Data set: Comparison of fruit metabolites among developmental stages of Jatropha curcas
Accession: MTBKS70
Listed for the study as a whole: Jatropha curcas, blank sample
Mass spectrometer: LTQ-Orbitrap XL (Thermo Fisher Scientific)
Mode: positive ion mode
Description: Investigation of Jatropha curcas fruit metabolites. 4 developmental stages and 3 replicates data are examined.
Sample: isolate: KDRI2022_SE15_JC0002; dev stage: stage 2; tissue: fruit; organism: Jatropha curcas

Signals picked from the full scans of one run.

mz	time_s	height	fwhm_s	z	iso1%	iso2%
433.112	1451	3.2e5	11	1	21	-
777.350	1451	1.5e5	8	2	62	-
462.196	1453	7.9e4	9	-	-	-
598.306	1454	6.6e4	13	1	23	-
130.008	1456	2.0e5	9	-	-	-
392.227	1456	1.4e5	9	1	16	-
993.083	1456	6.3e4	13	1	47	-
299.076	1458	1.3e5	11	-	-	-
586.119	1460	2.7e5	9	1	29	-
171.034	1460	8.1e4	173	-	-	-
389.180	1462	3.9e5	9	1	21	-
811.062	1462	1.8e5	9	1	30	-
225.148	1462	7.0e4	9	-	-	-
289.092	1462	6.3e4	9	-	-	-
424.217	1464	4.3e5	9	1	18	-
127.039	1464	8.5e4	147	-	-	-
177.034	1469	3.5e5	54	-	-	-
585.123	1469	1.8e5	11	-	-	-
479.248	1469	1.0e5	9	1	23	-
275.091	1471	2.4e5	9	1	16	-
185.081	1471	1.9e5	9	-	-	-
235.175	1471	7.8e4	28	-	-	-
176.013	1473	1.0e5	305	-	-	-
587.103	1475	3.9e5	9	1	34	-
818.412	1475	2.2e5	882	-	-	-
774.151	1475	2.1e5	9	1	25	-
130.008	1475	2.0e5	15	-	-	-
174.112	1477	1.0e5	9	-	-	-
235.175	1481	8.1e4	36	-	-	-
993.084	1481	7.2e4	19	1	47	-
439.069	1482	1.5e5	9	1	22	-
373.149	1484	7.7e4	11	-	-	-
341.232	1488	5.0e5	11	1	22	-
323.221	1488	1.3e5	11	1	24	-
496.195	1488	8.6e4	9	2	54	-
466.264	1490	2.4e5	11	1	23	-
435.128	1490	2.3e5	7	1	19	-
317.196	1490	7.6e4	13	-	-	-
285.169	1492	3.1e5	9	1	20	-
739.113	1492	1.0e5	9	-	-	-
785.513	1494	1.3e5	9	1	39	-
111.020	1494	8.1e4	114	-	-	-
113.964	1494	6.6e4	212	-	-	-
433.113	1496	1.4e5	11	1	24	-
479.203	1496	1.1e5	9	2	45	-
753.093	1496	1.1e5	11	1	30	-
235.176	1499	1.0e5	24	-	-	-
585.303	1499	6.6e4	7	-	-	-
235.185	1501	9.6e4	97	-	-	-
209.081	1507	1.1e5	11	1	16	-
461.178	1507	6.5e4	9	-	-	-
439.069	1509	1.6e5	9	1	19	-
182.985	1514	1.1e5	211	-	-	-
201.993	1514	7.4e4	452	-	-	-
167.013	1514	6.3e4	393	-	-	-
193.049	1516	4.5e5	11	1	12	-
699.155	1516	3.1e5	9	1	35	9
239.200	1520	1.1e5	11	1	16	-
401.253	1520	9.3e4	9	-	-	-
419.264	1522	2.4e5	9	1	23	-
221.190	1522	8.8e4	9	-	-	-
143.107	1522	7.8e4	11	-	-	-
993.193	1526	1.2e5	37	-	-	-
141.959	1526	8.6e4	224	-	-	-
464.249	1526	8.4e4	7	-	-	-
110.020	1529	1.0e5	200	-	-	-
235.175	1529	7.7e4	54	-	-	-
494.259	1531	5.8e5	9	1	24	-
477.233	1531	4.1e5	9	1	29	-
177.034	1531	3.8e5	30	-	-	-
153.127	1531	1.1e5	9	-	-	-
132.004	1531	1.0e5	346	-	-	-
499.214	1531	1.0e5	9	1	21	-
307.102	1531	9.2e4	13	1	15	-
260.089	1531	6.3e4	127	-	-	-
517.264	1533	6.1e5	9	1	30	-
452.240	1537	9.8e4	8	-	-	-
102.034	1537	9.7e4	458	-	-	-
347.185	1548	2.8e5	9	1	20	-
464.249	1549	6.9e4	13	1	23	-
295.102	1551	2.1e5	15	1	11	-
471.220	1551	1.4e5	15	1	25	-
163.133	1553	4.5e5	15	1	8	-
433.113	1553	1.2e5	24	1	21	-
137.132	1553	8.7e4	20	-	-	-
244.096	1553	7.5e4	18	2	21	-
181.122	1553	6.6e4	13	-	-	-
487.194	1553	6.4e4	15	-	-	-
524.140	1557	2.3e5	11	1	23	-
299.076	1557	9.1e4	11	-	-	-
201.008	1561	6.8e4	410	-	-	-
370.259	1563	5.6e5	11	1	21	-
171.149	1563	3.9e5	22	-	-	-
818.913	1568	1.7e5	885	-	-	-
163.112	1570	8.6e4	11	-	-	-
466.264	1572	6.1e5	15	1	24	2
244.096	1572	8.0e4	13	-	-	-
342.264	1574	1.1e5	9	1	20	-
295.102	1574	1.0e5	15	-	-	-
137.132	1574	7.6e4	17	-	-	-
471.220	1574	6.9e4	15	1	23	-
807.345	1576	1.0e5	9	1	45	-
237.187	1576	8.8e4	892	-	-	-
309.206	1576	6.8e4	34	-	-	-
473.274	1579	7.6e4	9	-	-	-
293.211	1581	1.9e5	9	1	23	-
275.200	1581	1.0e5	11	1	23	-
515.243	1581	8.9e4	9	-	-	-
174.128	1581	6.5e4	412	-	-	-
171.149	1583	4.0e5	78	-	-	-
508.311	1583	3.4e5	9	1	31	-
311.221	1583	1.3e5	9	1	16	-
247.144	1583	9.1e4	9	-	-	-
213.148	1585	1.1e5	17	-	-	-
464.241	1585	6.4e4	8	-	-	-
1247.272	1587	1.9e5	9	1	58	24
293.102	1589	7.1e4	9	-	-	-
130.008	1591	1.6e5	24	-	-	-
611.287	1591	1.2e5	880	-	-	-
177.034	1592	2.9e5	47	-	-	-
620.263	1594	1.2e5	9	1	35	-
235.175	1598	8.2e4	50	-	-	-
349.128	1600	6.8e4	9	-	-	-
229.141	1602	4.8e5	13	1	11	-
238.201	1602	3.5e5	13	1	11	-
245.115	1602	1.9e5	15	1	13	-
151.096	1604	1.1e5	17	-	-	-
634.300	1604	6.4e4	11	-	-	-
361.164	1609	1.1e5	9	-	-	-
235.185	1609	8.5e4	56	-	-	-
130.008	1611	1.7e5	64	-	-	-
993.193	1611	1.4e5	52	1	59	-
1011.203	1611	1.3e5	15	1	41	12
819.415	1611	9.2e4	129	-	-	-
372.274	1613	2.2e5	11	1	22	-
289.107	1613	1.5e5	8	1	18	-
466.264	1615	1.0e5	8	1	21	-
367.151	1618	2.0e5	11	1	15	-
349.141	1618	6.7e4	11	-	-	-
219.101	1624	1.4e5	11	1	17	-
618.275	1626	8.0e4	19	1	39	-
177.034	1628	2.6e5	7	-	-	-
127.039	1628	8.1e4	233	-	-	-
1249.287	1630	9.0e4	11	1	61	17
411.700	1630	6.7e4	9	-	-	-
331.154	1632	4.3e5	9	1	23	-
177.034	1635	2.6e5	19	-	-	-
285.060	1637	7.8e4	21	-	-	-
211.133	1645	2.1e5	9	1	12	-
417.118	1647	9.7e4	11	1	27	-
235.175	1647	6.5e4	62	-	-	-
421.149	1650	1.3e5	9	1	28	-
173.030	1652	6.3e4	448	-	-	-
447.213	1658	7.1e4	17	-	-	-
261.653	1661	6.7e4	7	-	-	-
1247.272	1665	1.3e5	9	1	61	-
367.248	1669	1.5e5	24	-	-	-
229.143	1671	1.3e5	11	1	17	-
420.295	1671	1.1e5	17	1	26	-
235.175	1671	8.3e4	43	-	-	-
349.237	1671	6.8e4	23	1	31	-
600.294	1677	1.6e5	9	1	28	-
379.151	1677	1.3e5	11	1	14	-
132.003	1682	9.2e4	7	-	-	-
213.148	1682	6.4e4	51	-	-	-
546.278	1684	9.0e4	122	-	-	-
533.296	1686	7.5e4	9	-	-	-
235.176	1686	7.2e4	36	-	-	-
231.159	1688	8.0e4	24	-	-	-
171.149	1692	3.5e5	75	-	-	-
132.004	1705	9.2e4	93	-	-	-
265.143	1718	8.4e4	9	-	-	-
235.174	1718	7.1e4	28	-	-	-
1109.276	1718	6.6e4	15	1	73	32
625.275	1718	6.6e4	880	-	-	-
247.133	1720	1.7e5	11	1	13	-
794.314	1733	1.4e5	9	1	35	17
235.175	1735	6.3e4	24	-	-	-
171.149	1737	3.0e5	8	-	-	-
369.263	1737	1.4e5	17	1	24	-
422.311	1737	1.1e5	15	-	-	-
269.174	1739	1.1e5	17	1	17	-
171.149	1742	3.4e5	28	-	-	-
939.403	1742	7.8e4	23	1	56	20
287.055	1746	3.9e5	13	1	15	-
600.295	1748	6.1e5	9	1	31	5
343.154	1750	9.8e4	11	1	21	-
909.392	1752	1.2e5	43	-	-	-
229.143	1754	1.6e5	11	-	-	-
422.311	1754	1.1e5	11	1	23	-
465.224	1761	7.2e4	11	1	22	-
130.008	1763	1.2e5	94	-	-	-
551.853	1763	8.3e4	298	-	-	-
171.149	1769	3.3e5	58	-	-	-
271.190	1771	2.5e5	10	1	13	-
177.034	1771	1.4e5	36	-	-	-
478.264	1773	2.7e5	11	1	25	-
307.102	1773	1.6e5	11	1	15	-
181.086	1775	1.0e5	11	-	-	-
534.246	1778	1.1e5	9	1	28	-
